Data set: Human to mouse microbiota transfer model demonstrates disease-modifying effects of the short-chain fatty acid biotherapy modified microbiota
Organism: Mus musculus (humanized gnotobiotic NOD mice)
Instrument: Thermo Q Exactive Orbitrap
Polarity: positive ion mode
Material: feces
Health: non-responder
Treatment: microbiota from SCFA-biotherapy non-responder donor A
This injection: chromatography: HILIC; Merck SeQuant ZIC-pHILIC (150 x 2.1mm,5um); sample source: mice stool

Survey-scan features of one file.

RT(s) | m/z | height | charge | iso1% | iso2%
942 | 150.0765 | 6.5e6 | 1 | 7 | -
944 | 134.0815 | 9.6e7 | 1 | 5 | 1
945 | 164.0923 | 5.3e7 | - | - | -
947 | 315.1555 | 6.2e7 | 1 | 17 | -
950 | 371.1816 | 1.2e7 | 1 | 20 | -
953 | 159.0769 | 3.6e7 | 1 | 8 | -
953 | 192.1601 | 2.9e7 | 1 | 10 | -
953 | 176.1035 | 9.6e7 | 1 | 8 | 1
953 | 214.0595 | 1.8e7 | 1 | 7 | -
953 | 311.1608 | 9.6e6 | 1 | 15 | -
953 | 399.1452 | 7.2e6 | 1 | 20 | -
955 | 298.1040 | 6.5e6 | - | - | -
956 | 275.1723 | 6.7e6 | - | - | -
957 | 106.0501 | 1.1e7 | - | - | -
959 | 288.0939 | 6.5e6 | - | - | -
962 | 230.1868 | 7.3e7 | 1 | 12 | -
964 | 375.1764 | 2.2e7 | 1 | 20 | -
965 | 281.1501 | 2.3e7 | 1 | 16 | -
965 | 427.2448 | 8.9e6 | 1 | 26 | 9
966 | 218.1505 | 3.5e7 | 1 | 9 | -
967 | 246.1566 | 4.6e7 | 1 | 9 | -
974 | 329.1717 | 1.5e7 | 1 | 19 | 4
975 | 134.0815 | 7.1e7 | 1 | 6 | 1
975 | 116.0709 | 1.8e7 | 1 | 6 | -
976 | 204.0985 | 9.4e6 | 1 | 10 | -
976 | 304.1873 | 9.3e6 | 1 | 14 | -
976 | 361.1601 | 6.4e6 | - | - | -
980 | 232.1662 | 8.0e6 | 1 | 12 | -
984 | 262.1516 | 1.0e7 | - | - | -
985 | 383.2297 | 9.7e6 | 1 | 24 | -
985 | 304.1620 | 9.1e6 | 1 | 16 | -
990 | 180.0872 | 1.5e7 | 1 | 7 | -
993 | 276.1552 | 6.6e6 | - | - | -
994 | 297.1449 | 1.1e8 | 1 | 16 | 2
994 | 276.1196 | 5.0e7 | 1 | 12 | 2
996 | 301.1513 | 1.5e7 | 1 | 14 | -
996 | 369.2140 | 7.5e6 | 1 | 19 | -
1006 | 391.1714 | 1.0e8 | 1 | 19 | 3
1006 | 176.8759 | 1.3e7 | - | - | -
1006 | 249.1451 | 9.7e6 | 1 | 13 | -
1008 | 94.9298 | 8.3e6 | - | - | -
1009 | 219.1345 | 6.9e6 | 1 | 11 | -
1012 | 232.1410 | 2.5e7 | 1 | 7 | -
1015 | 250.0515 | 6.5e6 | - | - | -
1016 | 448.2048 | 1.7e7 | 1 | 21 | 5
1020 | 291.1673 | 1.2e7 | 1 | 11 | -
1022 | 255.1708 | 7.3e6 | - | - | -
1026 | 357.1176 | 1.9e7 | 1 | 14 | -
1027 | 319.1617 | 8.2e7 | 1 | 14 | 2
1027 | 265.1301 | 1.0e7 | 1 | 13 | -
1028 | 187.1447 | 1.6e7 | 1 | 12 | -
1028 | 452.2250 | 7.0e6 | - | - | -
1033 | 146.1543 | 8.4e6 | - | - | -
1037 | 222.1089 | 7.7e6 | 1 | 8 | -
1046 | 357.1658 | 8.1e6 | 1 | 22 | -
1050 | 309.1660 | 2.6e7 | - | - | -
1051 | 366.1412 | 1.9e7 | 1 | 19 | 3
1052 | 216.1474 | 1.4e7 | 2 | 25 | -
1054 | 404.2147 | 8.2e6 | - | - | -
1055 | 301.1512 | 9.9e6 | 1 | 14 | -
1055 | 160.0973 | 7.3e6 | - | - | -
1055 | 291.1555 | 6.7e6 | - | - | -
1056 | 263.1606 | 6.4e6 | 1 | 13 | -
1063 | 321.1774 | 1.8e7 | - | - | -
1067 | 276.1195 | 2.1e7 | 1 | 12 | -
1073 | 456.2206 | 6.7e6 | 1 | 27 | -
1085 | 148.1334 | 1.0e9 | 1 | 8 | -
1085 | 220.1548 | 8.8e6 | 1 | 18 | -
1088 | 148.1531 | 7.8e6 | - | - | -
1088 | 148.1210 | 7.6e6 | - | - | -
1091 | 481.2147 | 1.0e7 | - | - | -
1092 | 246.1816 | 1.3e8 | - | - | -
1098 | 247.1852 | 1.6e7 | 1 | 10 | -
1102 | 337.1722 | 5.3e7 | 1 | 14 | 2
1118 | 247.1657 | 1.0e7 | 1 | 12 | 3
1121 | 159.1496 | 7.4e6 | - | - | -
1122 | 375.2130 | 1.5e7 | 1 | 20 | -
1130 | 355.2232 | 8.7e6 | 1 | 23 | 4
1130 | 241.1553 | 8.3e6 | - | - | -
1144 | 351.1764 | 1.7e7 | 1 | 15 | -
1144 | 183.1134 | 7.1e6 | 1 | 11 | -
1166 | 252.1710 | 9.9e6 | 1 | 14 | -
1168 | 319.1620 | 1.0e7 | 1 | 15 | -
1170 | 226.1555 | 7.5e7 | 1 | 12 | -
1170 | 227.1759 | 9.3e6 | 1 | 14 | -
1183 | 315.1709 | 2.2e7 | - | - | -
1183 | 409.1972 | 6.8e6 | 1 | 32 | -
1187 | 195.1134 | 1.8e7 | - | - | -
1188 | 212.1399 | 1.5e8 | - | - | -
1188 | 145.1339 | 8.2e7 | 1 | 8 | -
1188 | 237.1603 | 3.9e7 | 1 | 16 | 2
1188 | 453.3444 | 1.6e7 | - | - | -
1188 | 340.7616 | 1.6e7 | 2 | 27 | -
1188 | 128.1073 | 1.0e7 | - | - | -
1188 | 267.1709 | 9.3e6 | 1 | 15 | -
1191 | 213.1437 | 1.5e7 | - | - | -
1192 | 340.2600 | 3.6e7 | - | - | -
1196 | 151.6260 | 1.2e7 | 2 | 18 | -
1197 | 375.1919 | 6.0e7 | 1 | 22 | -
1198 | 144.6181 | 3.6e7 | - | - | -
1198 | 288.2287 | 1.4e7 | 1 | 15 | -
1199 | 227.1396 | 4.8e7 | 1 | 12 | 2
1200 | 341.2075 | 2.4e7 | 1 | 19 | -
1208 | 137.6103 | 1.0e7 | - | - | -
1209 | 361.1974 | 2.1e7 | - | - | -
1211 | 309.1661 | 2.5e7 | 1 | 12 | -
1213 | 197.1291 | 8.5e6 | 1 | 13 | -
1214 | 380.1820 | 6.7e6 | 1 | 22 | -
1217 | 393.1695 | 7.4e6 | - | - | -
1219 | 236.1498 | 1.2e7 | - | - | -
1219 | 356.2185 | 1.0e7 | 1 | 21 | -
1219 | 294.1815 | 9.0e6 | 1 | 18 | -
1220 | 342.2026 | 1.0e7 | 1 | 20 | -
1220 | 398.1929 | 7.7e6 | - | - | -
1224 | 238.1554 | 2.8e7 | 1 | 14 | 2
1229 | 151.6259 | 2.0e8 | 2 | 17 | -
1231 | 253.1551 | 4.3e7 | 1 | 14 | 1
1232 | 268.1659 | 7.7e6 | 1 | 14 | -
1237 | 315.1552 | 9.1e6 | - | - | -
1238 | 104.1071 | 1.6e8 | 1 | 6 | -
1241 | 257.1501 | 4.2e7 | - | - | -
1244 | 175.1446 | 1.5e7 | 1 | 11 | -
1245 | 223.1446 | 2.2e7 | 1 | 13 | -
1245 | 298.1763 | 9.2e6 | - | - | -
1245 | 331.1660 | 8.5e6 | 1 | 35 | -
1246 | 131.1182 | 1.4e8 | 1 | 6 | -
1246 | 114.0916 | 2.4e7 | 1 | 9 | -
1246 | 258.1552 | 8.1e6 | - | - | -
1246 | 416.2051 | 7.5e6 | - | - | -
1249 | 203.1508 | 9.4e7 | 1 | 9 | -
1250 | 354.2028 | 9.3e6 | - | - | -
1252 | 120.1021 | 1.2e7 | - | - | -
1253 | 328.1871 | 9.6e7 | 1 | 17 | 2
1253 | 292.1661 | 1.3e7 | - | - | -
1254 | 123.0919 | 9.5e6 | - | - | -
1254 | 270.1444 | 7.2e6 | - | - | -
1255 | 382.1977 | 7.5e6 | - | - | -
1255 | 391.1870 | 3.1e7 | 1 | 22 | -
1256 | 317.1709 | 3.0e7 | 1 | 17 | 3
1256 | 183.1134 | 1.9e7 | 1 | 11 | -
1256 | 347.1814 | 1.2e7 | - | - | -
1257 | 358.1977 | 1.3e7 | - | - | -
1257 | 353.2187 | 1.1e7 | 1 | 17 | -
1258 | 414.2029 | 2.1e7 | 1 | 27 | -
1258 | 205.1553 | 1.3e7 | 1 | 13 | -
1259 | 343.1867 | 1.8e7 | 1 | 17 | -
1259 | 137.6102 | 8.6e6 | - | - | -
1259 | 383.2290 | 7.3e6 | - | - | -
1259 | 150.1128 | 6.4e6 | - | - | -
1263 | 301.1397 | 1.4e7 | - | - | -
1264 | 447.2570 | 2.6e7 | 1 | 22 | 4
1264 | 388.2082 | 1.4e7 | 1 | 17 | -
1265 | 287.1604 | 4.1e7 | 1 | 15 | -
1265 | 189.1603 | 3.3e7 | 1 | 11 | -
1265 | 313.1762 | 3.1e7 | 1 | 19 | -
1265 | 329.2187 | 2.9e7 | 1 | 17 | 2
1265 | 400.2082 | 1.5e7 | 1 | 17 | -
1265 | 209.1291 | 1.0e7 | - | - | -
1267 | 418.2190 | 1.9e7 | 1 | 24 | 4
1269 | 365.1824 | 2.7e7 | 1 | 20 | -
1269 | 213.1239 | 3.2e8 | 1 | 11 | 1
1269 | 239.1394 | 2.5e8 | 1 | 13 | 1
1269 | 243.1344 | 7.1e7 | - | - | -
1269 | 309.1661 | 3.6e7 | 1 | 15 | 30
1269 | 344.1819 | 3.1e7 | 1 | 17 | -
1269 | 269.1500 | 1.4e7 | - | - | -
1269 | 278.1504 | 1.3e7 | 1 | 19 | -
1270 | 383.1937 | 8.5e6 | 1 | 25 | -
1271 | 374.1926 | 7.0e6 | - | - | -
1274 | 266.1603 | 5.0e7 | 1 | 12 | -
1274 | 329.1710 | 2.5e7 | 1 | 15 | -
1274 | 305.1614 | 1.8e7 | 1 | 18 | 4
1274 | 244.1381 | 8.8e6 | - | - | -
1274 | 136.0971 | 7.8e6 | - | - | -
1275 | 347.1945 | 1.0e7 | 1 | 19 | -
1277 | 417.1867 | 6.4e6 | 1 | 21 | -
1279 | 314.1716 | 2.0e7 | 1 | 19 | -
1280 | 437.2250 | 7.3e6 | 1 | 21 | -
1281 | 434.2140 | 4.7e7 | 1 | 22 | 4
1283 | 299.1605 | 8.1e7 | 1 | 16 | 2
1284 | 363.1765 | 4.8e7 | 1 | 16 | -
1284 | 334.1696 | 1.9e7 | - | - | -
1284 | 274.1489 | 9.8e6 | 1 | 27 | -
1287 | 333.1660 | 1.2e8 | - | - | -
1287 | 273.1449 | 9.0e7 | - | - | -
1287 | 246.1817 | 8.6e7 | 1 | 12 | -
1287 | 381.1873 | 8.9e6 | - | - | -
1288 | 255.1344 | 1.8e7 | - | - | -
1288 | 289.1517 | 1.2e7 | 1 | 12 | -
1288 | 389.1925 | 6.9e6 | - | - | -
1291 | 225.1239 | 2.7e7 | 1 | 12 | -
1292 | 319.1619 | 9.1e7 | 1 | 14 | 3
1292 | 301.1399 | 2.4e7 | - | - | -
1293 | 164.1286 | 9.3e6 | 1 | 9 | -
1293 | 197.1291 | 8.9e6 | 1 | 13 | -
1294 | 303.1553 | 5.1e8 | 1 | 14 | -
1294 | 360.1651 | 2.1e7 | 1 | 17 | 3
1294 | 159.1132 | 7.7e6 | 1 | 9 | -
1296 | 399.1883 | 1.6e7 | 1 | 19 | -
1296 | 407.1295 | 1.1e7 | 1 | 21 | 8
